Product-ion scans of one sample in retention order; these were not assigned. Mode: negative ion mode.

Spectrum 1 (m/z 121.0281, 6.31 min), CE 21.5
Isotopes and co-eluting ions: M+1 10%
|ProductMz|RA|
|---|---|
|121.028|100.0|
|104.599|3.4|
|100.121|3.2|
|95.835|3.7|
|79.517|3.7|
|70.846|23.3|
|58.365|3.3|

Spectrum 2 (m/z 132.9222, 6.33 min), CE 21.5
|ProductMz|RA|
|---|---|
|132.922|23.4|
|116.919|5.0|
|115.919|100.0|
|100.932|6.6|

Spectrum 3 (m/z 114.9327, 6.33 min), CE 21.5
|ProductMz|RA|
|---|---|
|114.933|100.0|
|99.924|73.6|
|97.930|9.5|
|92.041|3.7|
|86.053|4.0|
|68.994|16.8|

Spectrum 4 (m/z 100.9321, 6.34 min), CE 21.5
|ProductMz|RA|
|---|---|
|100.966|1.0|
|100.932|100.0|
|100.925|54.7|
|100.902|1.1|
|100.894|0.9|
|99.924|42.7|

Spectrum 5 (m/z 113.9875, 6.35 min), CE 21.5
|ProductMz|RA|
|---|---|
|113.988|18.4|
|97.930|32.3|
|69.998|82.4|
|68.994|100.0|

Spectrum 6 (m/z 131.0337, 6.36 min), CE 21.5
|ProductMz|RA|
|---|---|
|131.034|13.2|
|113.925|100.0|
|99.924|72.6|
|87.044|30.6|
|85.065|12.4|

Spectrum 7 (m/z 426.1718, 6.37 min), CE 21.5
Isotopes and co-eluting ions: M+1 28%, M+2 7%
|ProductMz|RA|
|---|---|
|381.174|100.0|
|144.922|40.9|
|115.919|34.4|
|100.932|14.8|
|99.924|59.5|

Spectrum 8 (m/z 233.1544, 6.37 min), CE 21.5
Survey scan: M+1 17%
|ProductMz|RA|
|---|---|
|233.154|100.0|
|138.595|1.5|
|79.536|1.6|
|71.226|5.8|
|54.688|1.4|

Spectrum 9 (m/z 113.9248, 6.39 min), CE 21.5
|ProductMz|RA|
|---|---|
|113.925|100.0|
|97.929|11.3|
|69.998|49.0|
|68.994|51.8|

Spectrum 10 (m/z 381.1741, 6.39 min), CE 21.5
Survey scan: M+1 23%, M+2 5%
|ProductMz|RA|
|---|---|
|381.174|100.0|
|322.088|1.1|
|116.927|8.5|
|115.919|1.2|
|99.925|1.1|
|71.080|2.0|
|71.076|3.7|

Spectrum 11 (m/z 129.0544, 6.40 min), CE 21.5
|ProductMz|RA|
|---|---|
|129.055|20.3|
|117.684|24.2|
|97.930|16.6|
|85.028|27.3|
|70.683|100.0|
|70.679|42.3|
|60.344|18.9|

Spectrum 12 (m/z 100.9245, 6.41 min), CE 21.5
|ProductMz|RA|
|---|---|
|100.924|100.0|
|83.929|1.4|

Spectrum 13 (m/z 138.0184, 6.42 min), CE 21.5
|ProductMz|RA|
|---|---|
|138.018|100.0|
|108.851|9.4|
|108.020|9.8|
|71.041|8.2|

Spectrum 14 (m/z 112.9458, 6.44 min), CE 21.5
|ProductMz|RA|
|---|---|
|68.994|100.0|

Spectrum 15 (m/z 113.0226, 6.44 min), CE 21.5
|ProductMz|RA|
|---|---|
|68.994|100.0|

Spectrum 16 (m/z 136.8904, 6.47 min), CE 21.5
|ProductMz|RA|
|---|---|
|136.891|100.0|
|109.028|3.9|
|93.044|7.4|
|93.033|9.7|

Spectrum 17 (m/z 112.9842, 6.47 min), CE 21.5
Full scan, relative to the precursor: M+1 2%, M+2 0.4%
|ProductMz|RA|
|---|---|
|112.984|9.7|
|68.994|100.0|

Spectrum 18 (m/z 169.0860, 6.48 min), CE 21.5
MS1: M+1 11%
|ProductMz|RA|
|---|---|
|169.085|39.0|
|125.096|100.0|
|125.060|13.0|
|110.011|10.4|

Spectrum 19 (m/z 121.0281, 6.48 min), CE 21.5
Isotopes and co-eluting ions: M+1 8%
|ProductMz|RA|
|---|---|
|121.028|100.0|
|70.846|23.8|
|62.209|4.1|
|56.494|4.3|
|53.118|4.0|

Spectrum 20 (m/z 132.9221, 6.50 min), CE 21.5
|ProductMz|RA|
|---|---|
|132.922|20.7|
|116.919|4.1|
|115.919|100.0|
|100.932|5.8|

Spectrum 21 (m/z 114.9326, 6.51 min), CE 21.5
|ProductMz|RA|
|---|---|
|114.933|100.0|
|99.924|66.1|
|97.930|8.3|
|90.882|2.9|
|75.106|2.6|
|70.918|10.1|
|70.913|7.5|
|68.994|16.2|

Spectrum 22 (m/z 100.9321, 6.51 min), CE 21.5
|ProductMz|RA|
|---|---|
|100.932|100.0|
|71.211|3.2|

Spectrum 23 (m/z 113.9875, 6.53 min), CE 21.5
|ProductMz|RA|
|---|---|
|113.987|20.7|
|97.930|28.8|
|69.998|77.7|
|68.994|100.0|

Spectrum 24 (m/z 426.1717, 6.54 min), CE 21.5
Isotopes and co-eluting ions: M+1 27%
|ProductMz|RA|
|---|---|
|381.174|100.0|
|260.989|17.2|
|144.922|50.4|
|133.946|18.9|
|115.919|28.3|
|100.932|23.1|
|99.924|59.5|
|98.098|17.5|
|95.858|18.5|
|84.975|17.4|

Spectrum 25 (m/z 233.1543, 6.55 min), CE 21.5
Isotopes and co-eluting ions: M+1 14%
|ProductMz|RA|
|---|---|
|233.154|100.0|
|164.542|1.6|
|160.525|1.7|
|99.403|1.8|
|83.049|2.1|
|71.227|6.0|
|55.243|2.0|

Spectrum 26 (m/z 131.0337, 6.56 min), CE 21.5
|ProductMz|RA|
|---|---|
|131.034|21.4|
|113.925|100.0|
|99.924|78.7|
|87.044|23.3|
|85.064|12.7|
|50.074|11.1|

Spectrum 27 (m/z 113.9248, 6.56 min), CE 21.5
|ProductMz|RA|
|---|---|
|113.925|100.0|
|97.930|10.1|
|70.935|13.2|
|69.998|36.6|
|68.994|41.8|
|64.928|2.3|

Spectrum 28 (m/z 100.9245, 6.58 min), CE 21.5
|ProductMz|RA|
|---|---|
|100.962|1.0|
|100.932|100.0|
|100.924|60.1|
|99.924|41.3|

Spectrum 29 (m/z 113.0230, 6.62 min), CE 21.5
|ProductMz|RA|
|---|---|
|68.994|100.0|

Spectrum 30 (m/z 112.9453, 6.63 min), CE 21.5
|ProductMz|RA|
|---|---|
|69.064|5.8|
|68.994|100.0|

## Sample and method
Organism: Solanum lycopersicum
MS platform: Thermo Q Exactive Plus Orbitrap
Sample: strain: Moneymaker; material: roots; method: C30 reversed phase, negative mode; extract: isopropanol/chloroform/methanol lipid extraction; treatment: control (no waterlogging); chromatography: Reversed phase; Thermo Accucore C30 (150 x 2.1mm,2.6um)
Project: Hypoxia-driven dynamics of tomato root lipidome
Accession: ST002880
